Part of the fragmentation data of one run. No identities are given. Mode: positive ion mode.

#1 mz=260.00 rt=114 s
<peak_mz>242.025 218.850 241.053 200.046 156.159 223.984 213.966 218.095 231.010 213.115 201.079 169.939 243.272 250.977 199.137 216.007 197.077 203.113 182.924 195.987 223.092 216.999</peak_mz>
<int>100 46 45 33 23 22 18 14 13 13 12 11 11 9 9 8 7 7 7 7 7 6</int>

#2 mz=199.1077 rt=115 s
<peak_mz>138.942 180.990 163.048 109.975 96.990 153.029 83.010 120.952 107.109 182.036 110.926 93.036 158.004 156.014 167.166 171.151 80.944 127.004 157.090 68.960 95.048 154.092</peak_mz>
<int>100 81 18 15 13 11 10 8 7 7 6 6 5 5 5 5 5 5 5 5 5 4</int>

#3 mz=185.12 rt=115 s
<peak_mz>166.986 149.050 139.012 156.963 143.855 143.025 152.955 84.979 167.988 124.886 60.039 100.947 128.851 110.884 142.091 121.007 140.897 97.069 154.998 124.056 109.926 127.115</peak_mz>
<int>100 19 14 10 8 8 8 7 7 7 5 4 3 3 3 3 3 3 3 3 2 2</int>

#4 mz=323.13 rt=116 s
<peak_mz>305.012 287.157 323.129 306.151 308.305 277.252 279.207 174.087 263.180 252.258 282.069 265.897 261.142 313.962 278.325 264.078 288.036 265.228 281.017 225.077 238.268 190.909</peak_mz>
<int>100 22 15 15 13 10 9 8 7 6 6 6 6 6 5 5 4 4 4 3 3 3</int>

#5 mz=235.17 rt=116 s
<peak_mz>217.028 179.072 193.841 193.082 218.005 189.039 198.986 191.018 206.945 175.065 211.956 189.895 197.223 154.875 171.033 166.141 161.114 177.016 173.080 123.072 154.197 151.084</peak_mz>
<int>100 98 66 22 19 15 12 12 11 11 8 7 7 6 5 5 5 5 4 3 3 3</int>

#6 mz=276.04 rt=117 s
<peak_mz>258.048 229.992 217.146 257.104 235.005 197.976 216.253 231.122 258.775 214.140 194.017 234.115 188.072 267.255 244.087 240.255 171.963 259.286 174.102 204.168 213.032 248.289</peak_mz>
<int>100 18 16 16 15 11 10 10 9 9 9 8 7 7 7 7 6 6 5 4 4 4</int>

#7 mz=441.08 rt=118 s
<peak_mz>423.095 422.104 424.275 405.191 330.231 396.310 378.981 378.040 382.145 342.961 397.108 367.205 432.911 361.230 395.243 398.173 380.150 394.003 432.083 334.063 431.401 400.973</peak_mz>
<int>100 88 23 18 17 15 11 11 10 10 10 9 9 8 8 8 7 7 7 6 6 6</int>

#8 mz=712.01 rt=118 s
<peak_mz>694.105 693.161 614.202 694.939 608.722 668.336 467.275 378.160 550.474 678.245 307.993 652.195 480.033 613.105 648.916 477.287 648.196 446.989 302.257 468.279 240.138 638.491</peak_mz>
<int>100 67 46 29 17 17 15 15 15 15 14 14 14 13 12 11 10 10 10 9 9 8</int>

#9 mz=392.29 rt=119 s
<peak_mz>374.030 375.047 332.161 148.912 356.126 383.844 383.054 348.255 331.000 357.029 279.954 346.189 150.075 329.084 359.922 330.056 166.942 167.934 338.111 371.380 349.121 304.166</peak_mz>
<int>100 45 15 13 12 10 10 9 8 8 7 7 6 6 6 5 4 4 4 4 4 4</int>

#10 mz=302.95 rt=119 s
<peak_mz>285.040 261.800 284.032 258.033 259.120 286.044 242.188 244.124 228.144 257.104 240.243 243.180 267.041 238.144 256.142 170.148 271.068 204.964 266.166 275.125 211.114 213.934</peak_mz>
<int>100 85 69 16 15 15 13 11 9 8 8 8 8 8 7 7 6 5 5 5 5 5</int>

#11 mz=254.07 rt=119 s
<peak_mz>236.041 235.109 237.013 180.039 208.101 194.156 226.130 101.997 148.138 209.040 212.228 166.147 218.114 197.137 222.001 88.049 142.096 210.232 192.986 207.078 221.194 130.077</peak_mz>
<int>100 32 29 23 22 21 18 14 13 12 12 10 10 9 9 9 8 8 8 7 7 7</int>

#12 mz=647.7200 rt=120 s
<peak_mz>628.940 630.056 603.155 611.238 602.106 548.807 547.010 631.382 572.221 586.004 585.177 550.389 638.075 630.781 495.194 567.016 559.281 493.217 638.632 626.344 469.332 529.047</peak_mz>
<int>100 81 22 20 19 17 15 14 12 11 11 11 11 11 10 10 10 9 9 8 7 7</int>

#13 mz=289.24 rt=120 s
<peak_mz>271.015 272.024 243.017 245.203 253.124 257.020 261.093 230.039 229.063 243.992 257.883 214.081 200.182 201.975 231.122 169.211 211.159 213.012 184.237 247.106 200.916 217.141</peak_mz>
<int>100 20 12 10 9 8 8 7 6 5 5 4 4 4 4 3 3 3 3 2 2 2</int>

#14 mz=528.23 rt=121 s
<peak_mz>510.121 511.089 466.330 484.157 492.052 482.187 430.008 518.678 484.995 509.183 501.509 492.826 427.923 519.201 467.280 426.225 368.163 425.085 366.871 483.320 463.443 422.276</peak_mz>
<int>100 33 22 19 19 16 13 12 10 10 10 8 8 7 5 5 5 5 5 5 4 4</int>

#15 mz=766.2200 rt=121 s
<peak_mz>748.159 747.377 730.203 749.227 704.229 686.270 668.274 729.692 722.160 687.739 588.366 716.424 657.883 595.560 691.055 732.512 734.131 576.289 597.485 636.564 634.968 330.178</peak_mz>
<int>100 41 28 22 19 19 18 18 15 13 13 13 12 11 10 10 10 10 8 7 7 6</int>

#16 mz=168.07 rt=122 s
<peak_mz>125.974 150.012 124.022 137.971 140.046 150.933 126.899 121.997 112.017 109.138 97.967 96.096 107.077</peak_mz>
<int>100 42 10 10 10 8 8 7 5 5 3 3 2</int>

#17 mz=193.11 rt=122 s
<peak_mz>175.028 174.194 164.968 146.043 146.914 176.120 116.961 151.030 118.966 125.113 151.947 142.994 150.041 137.033 157.038 109.018 148.935 119.939 165.930 170.193 133.963 158.975</peak_mz>
<int>100 29 20 18 17 15 13 10 8 8 8 7 7 7 7 7 7 6 5 5 4 4</int>

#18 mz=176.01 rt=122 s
<peak_mz>157.098 158.059 115.951 99.067 129.920 146.005 115.053 133.994 117.084 155.991 98.037 148.038 113.880 133.140 161.051 158.949 167.033</peak_mz>
<int>100 57 7 7 6 6 5 4 4 4 3 3 3 2 2 2 2</int>

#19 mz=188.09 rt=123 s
<peak_mz>170.014 128.048 125.918 142.095 111.019 146.006 160.089 83.896 171.116 144.043 156.120 128.950 152.015 143.085 161.042 179.175 114.065 147.029 140.064 137.935 164.050 99.967</peak_mz>
<int>100 30 20 19 14 13 10 10 9 8 8 7 7 6 6 5 4 3 3 3 3 3</int>

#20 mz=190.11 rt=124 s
<peak_mz>172.045 153.971 162.017 149.115 172.920 146.956 144.053 128.078 148.050 97.980 130.024 146.069 116.075 181.112 112.113 175.136 125.956 111.023 144.839 167.157</peak_mz>
<int>100 21 13 12 7 7 6 5 5 4 4 3 3 3 3 2 2 2 2 2</int>

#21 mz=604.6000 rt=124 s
<peak_mz>587.097 586.148 560.308 486.235 472.098 561.114 567.708 559.190 595.580 568.920 556.266 529.939 548.074 515.328 524.991 573.224 453.838 527.546 385.409 596.390 551.176 502.299</peak_mz>
<int>100 99 24 21 18 17 16 15 13 12 12 11 10 10 10 9 9 9 9 8 8 8</int>

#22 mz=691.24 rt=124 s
<peak_mz>672.342 673.149 647.176 674.247 654.838 646.253 637.184 579.390 615.489 670.399 573.765 607.327 407.715 535.031 681.351 634.974 682.848 631.250 402.001 585.190 487.894 481.255</peak_mz>
<int>100 64 37 26 23 19 19 18 17 17 17 15 15 14 14 13 13 12 12 11 10 9</int>

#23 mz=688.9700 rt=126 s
<peak_mz>671.226 670.315 644.197 653.211 669.736 639.205 667.049 679.106 645.467 617.816 672.253 626.958 632.627 649.276 358.719 574.133 643.287 578.151 571.220 608.222 484.209 599.627</peak_mz>
<int>100 69 49 40 31 19 17 16 15 14 13 13 13 12 12 11 11 11 11 10 10 10</int>

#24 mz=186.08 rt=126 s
<peak_mz>167.995 125.965 143.978 141.901 140.135 127.016 168.987 158.099 137.924 150.142 98.006 130.064 156.099 144.917 124.027 114.103 121.161 88.028 111.940 167.194 141.058 154.057</peak_mz>
<int>100 25 25 13 12 9 9 8 7 6 5 5 4 4 4 4 4 4 3 3 3 2</int>

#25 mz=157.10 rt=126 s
<peak_mz>138.949 96.966 114.956 112.933 111.028 128.853 140.066 115.995 112.093 98.009 148.186 124.995 113.984 121.063 127.014 129.847 93.020 57.952</peak_mz>
<int>100 13 10 9 8 7 6 6 4 4 3 3 3 3 2 2 2 2</int>

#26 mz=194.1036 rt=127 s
<peak_mz>176.049 152.886 176.998 147.938 138.151 185.240 166.091 137.073 152.050 163.058 150.090 157.887 179.091 150.970 124.148 148.836 121.961 119.943 96.006 87.880 171.019 118.104</peak_mz>
<int>100 52 44 23 21 21 20 18 18 14 10 10 8 7 6 6 6 5 5 5 5 5</int>

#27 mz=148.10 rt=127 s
<peak_mz>129.847 138.896 102.110 131.078 133.044 106.845 105.020 120.001 119.152 112.136 87.075 105.938 121.051 97.096 126.068 97.959 117.030 112.959 98.950</peak_mz>
<int>100 22 13 11 9 8 6 6 5 5 5 5 5 4 3 2 2 2 2</int>

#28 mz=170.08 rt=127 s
<peak_mz>151.953 128.002 153.055 141.957 110.001 126.101 110.933 124.059 138.000 124.896 96.072 112.075 98.034 140.135 143.028 134.132 114.044 129.118 86.117</peak_mz>
<int>100 46 20 17 15 13 13 11 5 5 5 4 4 3 3 3 3 2 2</int>

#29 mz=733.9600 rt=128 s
<peak_mz>715.162 716.472 715.902 698.111 678.170 672.148 670.385 649.088 603.449 656.214 571.162 690.448 616.095 638.257 717.224 646.180 654.252 331.179 607.770 681.080 621.058 542.589</peak_mz>
<int>100 47 45 33 22 20 18 17 16 16 16 16 15 15 14 14 13 13 13 13 13 13</int>

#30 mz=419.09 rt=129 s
<peak_mz>401.066 400.171 401.996 375.103 374.184 383.129 410.134 349.152 373.016 360.029 391.093 357.286 369.687 358.134 371.956 382.219 376.090 311.906 397.785 359.260 300.159 365.015</peak_mz>
<int>100 45 20 20 14 14 14 11 9 8 8 7 6 6 5 5 5 5 5 5 5 4</int>

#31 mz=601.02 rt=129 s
<peak_mz>583.119 582.123 584.221 557.264 529.356 565.693 556.128 538.334 592.666 555.191 539.090 592.001 540.335 563.885 554.036 569.711 564.397 537.152 522.939 547.220 327.761 520.809</peak_mz>
<int>100 64 21 20 18 13 13 12 11 10 10 8 8 7 7 7 7 6 6 6 6 5</int>

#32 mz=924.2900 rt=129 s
<peak_mz>906.077 893.622 728.762 818.249 370.435 570.084 458.215 282.211 643.266 646.194 902.268 839.648 728.070 859.466 844.001 661.181 487.168 828.423 780.405 627.985 386.284 905.325</peak_mz>
<int>100 46 46 41 35 34 31 26 26 25 25 24 23 22 20 19 19 18 17 17 16 16</int>

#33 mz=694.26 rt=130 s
<peak_mz>676.165 677.089 650.204 684.619 658.144 654.052 606.095 636.170 588.310 597.204 616.323 522.999 575.324 632.223 596.232 651.360 645.346 470.081 685.431 370.030 560.573 356.074</peak_mz>
<int>100 46 42 41 30 29 20 20 16 14 13 12 12 10 10 9 9 8 8 8 8 7</int>

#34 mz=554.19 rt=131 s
<peak_mz>536.021 535.214 537.184 510.159 544.724 442.004 509.170 518.081 494.207 531.324 508.107 545.609 492.178 517.280 258.101 511.239 474.083 464.972 475.064 420.242 438.067 376.174</peak_mz>
<int>100 38 36 22 16 16 16 13 11 10 9 7 7 7 5 5 5 5 5 4 4 4</int>

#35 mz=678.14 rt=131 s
<peak_mz>660.056 659.123 661.212 634.125 642.160 668.233 591.193 582.565 342.210 632.186 633.219 606.350 467.343 641.022 344.156 616.195 668.791 618.226 598.447 672.726 532.678 580.014</peak_mz>
<int>100 44 35 27 22 13 9 9 8 8 8 8 7 7 7 7 6 6 6 6 6 6</int>

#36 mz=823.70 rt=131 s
<peak_mz>779.202 806.009 805.322 783.940 632.258 701.369 787.530 807.058 539.610 665.698 704.169 586.214 733.473 409.092 793.806 761.166 741.291 572.376 642.569 613.160 808.157 386.406</peak_mz>
<int>100 75 74 46 45 37 35 35 29 28 28 26 25 25 24 24 23 22 22 22 19 19</int>

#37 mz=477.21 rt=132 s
<peak_mz>459.130 460.133 458.185 433.111 339.182 393.226 287.056 441.190 432.205 313.079 431.220 411.187 295.166 434.125 164.980 415.042 468.254 414.214 231.196 417.886 277.059 405.251</peak_mz>
<int>100 18 13 10 9 8 7 7 7 5 5 4 4 3 3 3 3 3 2 2 2 2</int>

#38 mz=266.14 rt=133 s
<peak_mz>248.097 220.056 206.044 249.035 222.096 204.057 230.012 256.841 238.047 191.990 223.145 205.103 221.069 208.012 207.092 224.277 202.110 150.058 180.072 194.014 136.072 166.055</peak_mz>
<int>100 21 20 18 17 12 11 11 9 8 7 7 6 5 5 5 4 4 4 3 3 3</int>

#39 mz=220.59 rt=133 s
<peak_mz>201.972 203.072 204.047 211.799 174.936 191.912 177.105 176.035 177.966 193.161 162.032 211.034 184.017 159.991 179.001 174.036 147.996 189.083 145.914 185.211 99.012 149.889</peak_mz>
<int>100 91 35 35 25 20 17 17 16 14 14 14 12 11 10 10 8 8 7 5 5 5</int>

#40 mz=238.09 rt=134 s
<peak_mz>220.001 192.063 194.089 221.058 210.085 178.165 202.053 228.886 176.123 187.046 166.069 154.125 164.064 178.984 148.070 193.024 177.005</peak_mz>
<int>100 13 12 9 5 4 4 4 4 3 3 3 3 2 2 2 2</int>

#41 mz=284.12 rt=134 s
<peak_mz>266.115 248.089 265.182 224.101 238.082 267.036 239.117 240.081 222.135 237.115 206.132 220.214 225.037 275.256 223.099 210.102 242.150 256.173 192.009 196.098 207.009 194.043</peak_mz>
<int>100 67 28 17 16 13 10 10 7 6 5 5 5 4 4 4 4 4 4 3 3 3</int>

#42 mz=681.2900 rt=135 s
<peak_mz>663.186 637.280 662.225 664.160 621.135 619.149 603.202 651.243 602.253 535.095 586.473 671.492 469.752 659.160 418.150 649.364 576.486 593.481 608.716 411.014 587.314 344.040</peak_mz>
<int>100 36 32 28 17 17 11 9 8 7 7 7 7 6 6 6 6 6 6 6 6 6</int>

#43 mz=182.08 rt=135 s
<peak_mz>164.971 135.979 164.084 139.992 154.173 173.150</peak_mz>
<int>100 27 26 5 3 3</int>

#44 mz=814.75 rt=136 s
<peak_mz>796.132 770.172 778.144 797.261 712.690 719.808 774.137 566.674 802.082 753.192 472.979 760.257 668.202 630.850 610.255 564.066 625.285 706.510 444.469 805.360 741.411 752.541</peak_mz>
<int>100 37 31 31 23 21 19 17 16 16 15 13 13 12 12 12 12 11 10 10 9 9</int>

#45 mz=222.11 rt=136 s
<peak_mz>204.026 146.092 156.058 131.996 163.953 160.063 114.004 148.109 176.006 161.989 178.010 204.960 100.010 157.053 114.982 213.257 116.008 207.015 136.034 180.010 203.049 192.040</peak_mz>
<int>100 52 49 39 29 25 23 20 19 16 15 15 14 11 11 10 10 10 7 7 6 6</int>

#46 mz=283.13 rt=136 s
<peak_mz>265.123 264.175 237.105 239.160 266.136 223.041 247.131 224.041 238.101 221.023 255.078 219.085 274.109 205.145 240.216 211.109 222.095 210.159 193.122 248.031 194.145 236.130</peak_mz>
<int>100 28 20 18 16 13 11 10 10 9 7 6 5 5 5 4 4 4 4 4 3 3</int>

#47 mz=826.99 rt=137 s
<peak_mz>808.126 809.402 710.508 443.965 782.541 808.807 786.343 784.199 549.114 636.067 693.092 810.371 783.237 654.424 790.135 754.403 402.331 817.969 385.832 466.752 480.329 470.211</peak_mz>
<int>100 52 20 19 19 17 17 15 14 13 13 12 12 11 11 11 11 11 11 10 10 9</int>

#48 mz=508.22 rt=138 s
<peak_mz>490.077 491.114 464.154 472.230 472.982 498.553 446.335 462.061 463.113 465.315 449.122 499.257 499.803 480.241 492.167 447.313 319.203 302.067 318.157 439.914 478.225 294.112</peak_mz>
<int>100 36 19 10 10 8 7 7 6 6 6 5 5 5 4 4 3 3 3 3 3 3</int>

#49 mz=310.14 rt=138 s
<peak_mz>292.068 293.084 291.143 264.114 266.088 250.157 265.005 274.067 248.115 281.996 251.064 300.875 238.097 249.116 246.099 252.102 236.175 275.060 222.023 194.065 224.100 192.085</peak_mz>
<int>100 23 22 20 19 12 11 10 9 6 6 5 5 4 4 4 4 3 3 3 3 3</int>

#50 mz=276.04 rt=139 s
<peak_mz>258.074 257.096 232.073 259.067 230.125 216.069 231.004 248.130 240.076 214.075 267.074 215.107 204.135 228.993 233.112 212.104 159.943 216.924 201.086 218.823 247.024 141.097</peak_mz>
<int>100 37 34 19 19 18 16 12 11 10 8 7 7 7 7 6 5 5 4 4 4 4</int>

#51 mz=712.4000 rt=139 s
<peak_mz>694.204 668.310 676.191 695.264 669.219 702.895 650.226 693.589 663.519 680.263 508.106 652.342 567.219 624.461 607.178 580.282 438.184 611.188 562.561 608.548 667.290 548.257</peak_mz>
<int>100 41 35 32 29 23 22 15 13 13 12 12 11 10 10 10 10 10 9 9 8 8</int>

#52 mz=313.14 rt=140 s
<peak_mz>295.059 269.134 313.140 296.065 267.151 277.074 251.033 253.080 268.080 304.076 225.103 248.992 252.092 282.083 184.108 277.913 285.183 224.161 270.978 291.724 253.926 255.108</peak_mz>
<int>100 39 18 16 16 15 12 10 7 5 4 4 4 3 3 3 3 3 3 3 2 2</int>

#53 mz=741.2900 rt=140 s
<peak_mz>723.065 697.145 724.217 732.372 654.957 731.572 659.520 603.747 710.609 661.060 638.247 461.130 582.206 695.075 644.237 704.960 700.734 679.341 567.322 614.059 598.275 475.232</peak_mz>
<int>100 43 16 13 12 10 10 9 8 8 7 7 7 7 7 7 6 6 6 5 5 5</int>

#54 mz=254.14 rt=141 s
<peak_mz>236.061 194.146 237.061 208.051 195.112 235.074 210.053 180.119 196.072 244.871 218.274 209.137 192.204 219.050 182.068 212.175 226.145 166.143 130.145 148.067 190.192 168.137</peak_mz>
<int>100 35 21 20 18 16 14 9 9 7 7 6 6 6 5 5 5 4 4 4 3 3</int>

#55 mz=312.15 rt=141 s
<peak_mz>268.169 294.137 294.985 266.111 276.099 250.218 252.076 284.162 258.190 303.117 267.156 248.258 253.200 238.171 224.133 222.170 240.121 208.106 251.195 234.287 269.071 277.117</peak_mz>
<int>100 95 19 15 14 11 11 4 4 4 3 3 3 3 3 3 3 3 2 2 2 2</int>

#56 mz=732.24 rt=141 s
<peak_mz>714.270 713.546 688.226 678.146 670.114 715.142 614.131 679.667 696.131 692.583 630.427 686.126 649.414 426.378 702.134 416.363 608.519 545.212 504.994 687.396 486.055 655.667</peak_mz>
<int>100 33 31 19 17 16 15 14 12 12 9 8 8 8 7 7 7 7 7 7 6 6</int>

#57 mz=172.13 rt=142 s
<peak_mz>113.957 154.054 95.925 130.026 112.923 154.939 125.981 111.937 115.993 162.889 98.003 144.071 93.879 141.929 89.917 128.061 131.034 111.072 72.074 148.951 94.916 145.054</peak_mz>
<int>100 45 25 13 10 10 9 9 7 7 6 5 4 4 4 3 3 2 2 2 2 2</int>

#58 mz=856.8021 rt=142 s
<peak_mz>838.195 839.344 681.057 797.260 812.150 782.295 757.400 845.245 817.036 330.388 701.502 753.392 795.096 529.121 377.825 595.284 749.362 824.299 678.993 564.053 680.168 532.165</peak_mz>
<int>100 28 20 16 13 12 12 12 12 11 11 11 10 10 9 9 9 9 8 8 7 7</int>

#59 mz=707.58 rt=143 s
<peak_mz>689.085 690.188 663.206 671.302 664.177 672.184 699.220 497.191 388.330 676.040 545.344 618.909 661.069 567.329 687.144 572.862 643.987 257.986 644.985 524.146 538.283 646.293</peak_mz>
<int>100 55 31 21 21 13 11 9 9 8 8 7 7 7 7 7 7 7 6 6 6 6</int>

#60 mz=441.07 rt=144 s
<peak_mz>423.157 422.127 424.095 397.134 396.131 405.035 404.112 395.150 379.201 380.096 381.083 378.221 394.201 406.130 352.078 335.201 362.179 398.132 360.107 382.269 361.214 432.167</peak_mz>
<int>100 63 32 19 16 11 10 9 9 6 6 5 5 5 5 5 4 4 4 4 3 3</int>

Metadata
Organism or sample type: Ircinia campana
Mass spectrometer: 7T LTQ FT Ultra, Thermo Fisher Scientific
Method: reverse phase LC, positive ESI, FT-ICR
Material: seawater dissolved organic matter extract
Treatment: exhalent seawater
Setting: near-shore hard bottom reef
Title: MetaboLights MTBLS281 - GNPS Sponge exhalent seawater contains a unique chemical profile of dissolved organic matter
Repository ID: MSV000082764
